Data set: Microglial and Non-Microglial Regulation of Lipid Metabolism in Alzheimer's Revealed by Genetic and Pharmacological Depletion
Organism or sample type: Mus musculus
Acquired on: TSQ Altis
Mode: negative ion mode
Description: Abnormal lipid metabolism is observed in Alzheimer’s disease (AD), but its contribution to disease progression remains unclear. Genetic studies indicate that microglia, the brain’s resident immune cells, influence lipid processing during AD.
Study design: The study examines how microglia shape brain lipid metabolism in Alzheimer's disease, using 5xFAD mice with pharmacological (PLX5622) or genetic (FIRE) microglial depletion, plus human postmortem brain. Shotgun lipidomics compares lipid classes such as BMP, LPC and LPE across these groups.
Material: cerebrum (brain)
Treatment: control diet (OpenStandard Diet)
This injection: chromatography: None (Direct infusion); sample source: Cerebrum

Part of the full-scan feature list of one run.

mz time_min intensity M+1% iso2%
970.4 0.05 2.9e4 - -
644.8 0.05 1.7e4 - -
706.1 0.05 1.4e4 - -
960.0 0.07 1.7e4 - -
689.5 0.08 1.9e4 - -
913.5 0.08 1.4e4 - -
911.6 0.08 1.3e4 - -
762.3 0.09 7.0e4 - -
775.2 0.09 4.4e4 - -
683.1 0.09 4.2e4 - -
736.6 0.09 3.1e4 - -
706.8 0.09 1.4e4 - -
997.7 0.09 1.3e4 - -
829.2 0.09 1.3e4 - -
667.6 0.11 2.6e4 - -
982.4 0.12 4.5e4 - -
601.1 0.12 2.6e4 - -
718.8 0.12 2.5e4 - -
720.0 0.12 2.4e4 73 -
698.3 0.12 1.9e4 - -
630.5 0.12 1.7e4 - -
769.6 0.13 5.3e4 - -
682.0 0.13 3.8e4 - -
670.7 0.13 3.4e4 - -
639.7 0.13 2.4e4 - -
981.1 0.13 2.0e4 - -
645.2 0.13 1.9e4 - -
971.3 0.13 1.8e4 - -
871.3 0.13 1.6e4 - -
807.1 0.15 2.6e4 - -
669.5 0.16 3.1e4 - -
741.1 0.16 2.7e4 - -
706.4 0.16 2.5e4 - -
902.1 0.16 2.2e4 - -
997.1 0.16 2.0e4 - -
908.5 0.16 1.9e4 - -
691.9 0.16 1.7e4 - -
774.2 0.17 3.9e4 - -
671.5 0.17 3.7e4 - -
912.7 0.17 3.1e4 - -
860.3 0.17 2.9e4 - -
612.0 0.17 2.9e4 - -
648.7 0.17 2.8e4 - -
713.0 0.17 2.7e4 - -
734.1 0.17 2.7e4 - -
664.5 0.17 2.3e4 - -
925.9 0.17 2.3e4 - -
932.2 0.17 1.2e4 - -
721.3 0.19 5.2e4 71 -
635.9 0.19 3.9e4 - -
618.3 0.19 3.8e4 - -
843.2 0.19 2.9e4 - -
943.5 0.19 2.8e4 - -
867.8 0.19 2.6e4 - -
704.5 0.19 1.8e4 - -
703.1 0.19 1.3e4 - -
950.1 0.19 1.2e4 - -
886.7 0.20 5.2e4 - -
720.5 0.20 4.3e4 - -
673.2 0.20 3.7e4 - -
899.4 0.20 2.7e4 - -
661.5 0.20 2.2e4 - -
996.2 0.20 1.9e4 - -
688.7 0.21 4.5e4 - -
770.8 0.21 4.1e4 - -
725.2 0.21 4.1e4 - -
657.9 0.21 3.5e4 - -
956.4 0.21 3.4e4 - -
640.2 0.21 3.1e4 - -
955.5 0.21 2.4e4 - -
705.3 0.21 1.6e4 - -
922.2 0.23 4.9e4 - -
780.8 0.23 4.7e4 63 -
674.4 0.23 4.0e4 - -
667.4 0.23 3.8e4 - -
756.9 0.23 3.3e4 - -
759.1 0.23 3.3e4 - -
620.1 0.23 3.1e4 - -
650.1 0.23 2.9e4 - -
827.6 0.23 2.8e4 - -
609.0 0.23 2.7e4 - -
927.1 0.23 2.5e4 - -
690.7 0.24 4.7e4 - -
681.4 0.24 4.3e4 - -
962.8 0.24 4.1e4 - -
990.2 0.24 3.9e4 - -
889.6 0.24 3.8e4 - -
826.5 0.24 3.3e4 - -
953.5 0.24 3.2e4 - -
610.2 0.24 3.0e4 - -
917.4 0.24 3.0e4 - -
957.8 0.24 2.3e4 - -
793.5 0.25 5.1e4 - -
852.8 0.25 4.7e4 - -
609.5 0.25 4.5e4 - -
695.1 0.25 4.1e4 - -
602.6 0.25 3.8e4 - -
680.5 0.25 3.5e4 - -
826.2 0.25 3.1e4 - -
865.4 0.25 2.5e4 - -
951.4 0.25 2.2e4 - -
638.4 0.25 1.8e4 - -
756.5 0.27 4.3e4 - -
847.7 0.27 3.8e4 - -
716.0 0.27 3.3e4 - -
621.9 0.27 2.8e4 - -
785.5 0.27 2.7e4 - -
853.8 0.28 6.0e4 - -
888.4 0.28 6.0e4 - -
787.6 0.28 4.6e4 - -
619.0 0.28 4.3e4 - -
976.6 0.28 3.9e4 - -
800.7 0.28 3.6e4 - -
988.7 0.28 3.5e4 - -
898.3 0.28 3.5e4 - -
697.1 0.28 2.9e4 - -
998.6 0.28 2.0e4 - -
855.2 0.28 1.6e4 - -
746.4 0.29 6.0e4 - -
676.9 0.29 4.8e4 - -
673.7 0.29 4.7e4 - -
741.2 0.29 4.1e4 - -
691.4 0.29 4.0e4 - -
934.6 0.29 3.9e4 - -
965.0 0.29 3.6e4 77 -
987.8 0.29 3.1e4 52 -
782.1 0.29 2.6e4 - -
732.3 0.31 6.1e4 - -
806.3 0.31 5.2e4 - -
698.7 0.31 4.4e4 - -
705.9 0.31 3.7e4 - -
912.8 0.31 3.5e4 - -
985.2 0.31 3.3e4 - -
870.9 0.31 3.1e4 - -
941.3 0.31 3.1e4 - -
945.1 0.31 3.0e4 - -
947.2 0.31 2.8e4 - -
956.8 0.31 2.4e4 - -
923.8 0.31 2.0e4 - -
693.4 0.32 7.3e4 59 -
636.1 0.32 5.9e4 - -
900.5 0.32 5.0e4 49 -
715.1 0.32 4.9e4 - -
714.2 0.32 4.2e4 - -
952.0 0.32 3.9e4 - -
986.3 0.32 3.4e4 - -
957.3 0.32 3.1e4 - -
908.8 0.32 3.0e4 - -
799.0 0.32 2.7e4 - -
672.7 0.33 7.5e4 - -
794.2 0.33 5.5e4 - -
607.2 0.33 4.9e4 - -
681.9 0.33 4.9e4 - -
828.6 0.33 4.7e4 - -
718.4 0.33 4.5e4 - -
661.8 0.33 4.2e4 - -
802.3 0.33 4.2e4 - -
783.2 0.33 3.9e4 - -
897.4 0.33 3.5e4 - -
635.5 0.33 3.3e4 - -
784.0 0.33 3.3e4 - -
973.5 0.33 2.4e4 - -
649.3 0.35 7.3e4 - -
766.1 0.35 7.0e4 - -
727.9 0.35 6.4e4 - -
743.6 0.35 5.3e4 - -
622.1 0.35 5.0e4 - -
895.6 0.35 4.7e4 - -
996.8 0.35 4.6e4 78 -
844.2 0.35 4.4e4 - -
841.2 0.35 4.2e4 - -
745.2 0.35 4.1e4 - -
933.3 0.35 3.7e4 - -
803.1 0.35 3.5e4 - -
928.1 0.35 3.5e4 - -
608.8 0.36 7.1e4 - -
746.0 0.36 6.1e4 - -
726.0 0.36 6.0e4 - -
812.3 0.36 5.9e4 69 -
616.6 0.36 5.9e4 - -
627.7 0.36 5.6e4 - -
690.9 0.36 5.6e4 - -
861.6 0.36 5.2e4 - -
611.6 0.36 4.6e4 - -
739.0 0.36 4.5e4 - -
776.9 0.36 4.5e4 - -
654.8 0.36 4.3e4 - -
615.6 0.36 4.2e4 - -
799.5 0.36 4.1e4 - -
603.5 0.36 4.0e4 - -
954.2 0.36 3.9e4 - -
923.2 0.36 3.7e4 - -
955.9 0.36 3.4e4 - -
873.4 0.36 3.4e4 - -
827.9 0.36 3.3e4 - -
871.8 0.36 3.2e4 - -
762.1 0.37 6.4e4 - -
784.9 0.37 6.0e4 - -
731.4 0.37 5.8e4 - -
684.9 0.37 5.5e4 - -
968.5 0.37 5.3e4 - -
809.6 0.37 5.0e4 - -
869.8 0.37 4.5e4 - -
898.5 0.37 4.3e4 78 -
801.1 0.37 4.1e4 - -
822.0 0.37 4.1e4 - -
985.6 0.37 3.7e4 - -
706.4 0.37 3.6e4 - -
911.6 0.37 3.4e4 - -
690.6 0.39 7.2e4 - -
658.8 0.39 6.6e4 - -
764.0 0.39 5.5e4 - -
860.0 0.39 5.3e4 - -
612.4 0.39 5.0e4 - -
734.8 0.39 5.0e4 - -
929.6 0.39 4.8e4 94 -
792.0 0.39 4.7e4 - -
695.6 0.39 4.4e4 - -
850.1 0.39 4.4e4 - -
947.6 0.39 4.0e4 - -
651.2 0.39 3.8e4 - -
995.2 0.39 3.5e4 - -
956.5 0.39 2.9e4 - -
701.9 0.40 7.8e4 - -
748.8 0.40 7.2e4 - -
770.9 0.40 7.0e4 65 -
648.9 0.40 6.8e4 - -
711.9 0.40 6.7e4 - -
823.2 0.40 6.1e4 - -
741.5 0.40 5.7e4 - -
701.0 0.40 5.7e4 - -
681.0 0.40 5.6e4 - -
854.6 0.40 5.4e4 - -
693.9 0.40 5.1e4 - -
715.6 0.40 4.9e4 - -
897.0 0.40 4.6e4 - -
653.9 0.40 4.4e4 - -
902.4 0.40 4.3e4 87 -
637.4 0.40 3.8e4 - -
977.4 0.40 3.8e4 97 -
998.4 0.40 3.5e4 - -
972.2 0.40 3.0e4 - -
957.8 0.40 2.9e4 - -
925.8 0.40 2.9e4 - -
676.6 0.41 7.7e4 63 -
662.7 0.41 6.9e4 64 -
650.7 0.41 6.8e4 - -
646.2 0.41 6.3e4 - -
626.6 0.41 6.1e4 - -
747.0 0.41 5.7e4 - -
960.5 0.41 5.6e4 - -
614.1 0.41 5.6e4 - -
773.1 0.41 5.5e4 - -
943.6 0.41 5.4e4 - -
635.0 0.41 5.3e4 - -
928.6 0.41 4.9e4 - -
630.2 0.41 4.8e4 - -
699.5 0.41 4.8e4 - -
618.6 0.41 4.2e4 - -
946.5 0.41 4.2e4 - -
870.6 0.41 4.1e4 - -
983.0 0.41 3.9e4 - -
995.9 0.41 3.8e4 - -
941.0 0.41 3.7e4 - -
634.1 0.41 3.7e4 - -
912.0 0.41 3.1e4 - -
808.5 0.43 8.4e4 - -
814.5 0.43 8.3e4 70 -
713.8 0.43 7.8e4 - -
625.7 0.43 6.8e4 - -
706.7 0.43 6.6e4 - -
866.8 0.43 6.6e4 45 -
677.3 0.43 6.5e4 - -
822.6 0.43 6.5e4 74 -
807.4 0.43 6.4e4 - -
804.9 0.43 6.1e4 - -
878.8 0.43 6.1e4 - -
643.6 0.43 6.0e4 - -
641.0 0.43 5.9e4 - -
660.7 0.43 5.9e4 - -
733.8 0.43 5.7e4 - -
917.9 0.43 5.6e4 - -
688.8 0.43 5.6e4 - -
758.2 0.43 5.5e4 - -
819.5 0.43 5.3e4 - -
655.6 0.43 5.1e4 - -
705.8 0.43 5.0e4 - -
962.9 0.43 4.9e4 - -
698.3 0.43 4.8e4 - -
735.3 0.43 4.6e4 - -
893.5 0.43 4.5e4 - -
737.6 0.43 4.5e4 - -
733.3 0.43 4.5e4 - -
955.6 0.43 4.3e4 - -
948.6 0.43 4.2e4 73 -
897.6 0.43 4.2e4 84 -
958.5 0.43 4.1e4 - -
950.6 0.43 4.1e4 80 -
969.5 0.43 4.0e4 97 -
999.2 0.43 3.9e4 - -
935.5 0.43 3.9e4 83 -
953.8 0.43 3.8e4 92 -
847.4 0.43 3.7e4 - -
948.1 0.43 3.6e4 - -
987.3 0.43 3.3e4 - -
914.3 0.43 3.2e4 - -
904.1 0.43 2.9e4 - -
803.5 0.43 2.8e4 - -
989.6 0.43 2.6e4 - -
745.5 0.44 8.5e4 - -
760.6 0.44 7.7e4 - -
601.0 0.44 7.7e4 - -
720.1 0.44 7.6e4 - -
669.1 0.44 7.3e4 - -
839.1 0.44 6.9e4 - -
775.8 0.44 6.8e4 - -
670.6 0.44 6.6e4 - -
712.9 0.44 6.6e4 - -
703.0 0.44 6.4e4 - -
731.9 0.44 6.4e4 - -
689.6 0.44 6.4e4 - -
752.0 0.44 6.2e4 - -
811.8 0.44 6.1e4 - -
631.2 0.44 5.9e4 - -
614.9 0.44 5.9e4 - -
671.6 0.44 5.8e4 - -
668.2 0.44 5.5e4 - -
652.2 0.44 5.4e4 - -
675.8 0.44 5.4e4 - -
759.6 0.44 5.2e4 - -
656.6 0.44 5.2e4 - -
906.6 0.44 5.0e4 81 -
704.1 0.44 5.0e4 - -
659.8 0.44 4.9e4 - -
638.7 0.44 4.8e4 - -
640.2 0.44 4.7e4 - -
904.5 0.44 4.4e4 - -
723.1 0.44 4.4e4 - -
803.9 0.44 4.3e4 - -
829.9 0.44 4.3e4 - -
936.9 0.44 4.1e4 - -
921.5 0.44 4.0e4 - -
965.5 0.44 4.0e4 - -
843.8 0.44 3.8e4 - -
908.3 0.44 3.6e4 - -
915.8 0.44 3.5e4 - -
967.0 0.44 2.9e4 - -
711.5 0.45 8.7e4 - -
673.6 0.45 8.4e4 - -
697.0 0.45 7.9e4 - -
693.0 0.45 7.0e4 - -
659.4 0.45 6.8e4 - -
615.8 0.45 6.6e4 - -
692.2 0.45 6.5e4 - -
669.8 0.45 6.4e4 - -
674.7 0.45 6.4e4 - -
721.3 0.45 6.3e4 - -
668.7 0.45 6.1e4 - -
940.1 0.45 6.0e4 - -
984.5 0.45 6.0e4 - -
735.8 0.45 5.8e4 - -
858.2 0.45 5.5e4 - -
601.5 0.45 5.5e4 - -
732.8 0.45 5.5e4 - -
932.5 0.45 5.4e4 - -
797.9 0.45 5.3e4 - -
717.1 0.45 5.3e4 - -
707.3 0.45 5.2e4 - -
633.7 0.45 5.0e4 - -
937.8 0.45 5.0e4 - -
994.1 0.45 4.8e4 - -
810.1 0.45 4.7e4 - -
650.3 0.45 4.7e4 - -
654.4 0.45 4.6e4 - -
622.5 0.45 4.6e4 - -
966.5 0.45 4.4e4 97 -
939.2 0.45 4.3e4 - -
868.4 0.45 4.1e4 - -
979.9 0.45 4.0e4 - -
662.3 0.45 4.0e4 - -
855.1 0.45 3.9e4 - -
982.1 0.45 3.9e4 92 -
973.2 0.45 3.8e4 - -
961.4 0.45 3.1e4 - -
991.0 0.45 2.6e4 - -
771.5 0.47 7.5e4 - -
702.4 0.47 7.2e4 - -
690.0 0.47 7.1e4 - -
820.3 0.47 6.9e4 - -
665.4 0.47 6.5e4 - -
667.7 0.47 6.3e4 - -
755.7 0.47 6.1e4 - -
629.8 0.47 5.8e4 - -
769.9 0.47 5.5e4 - -
660.2 0.47 5.5e4 - -
932.2 0.47 5.3e4 - -
651.8 0.47 5.2e4 - -
644.2 0.47 5.2e4 - -
617.5 0.47 5.1e4 - -
664.6 0.47 4.8e4 - -
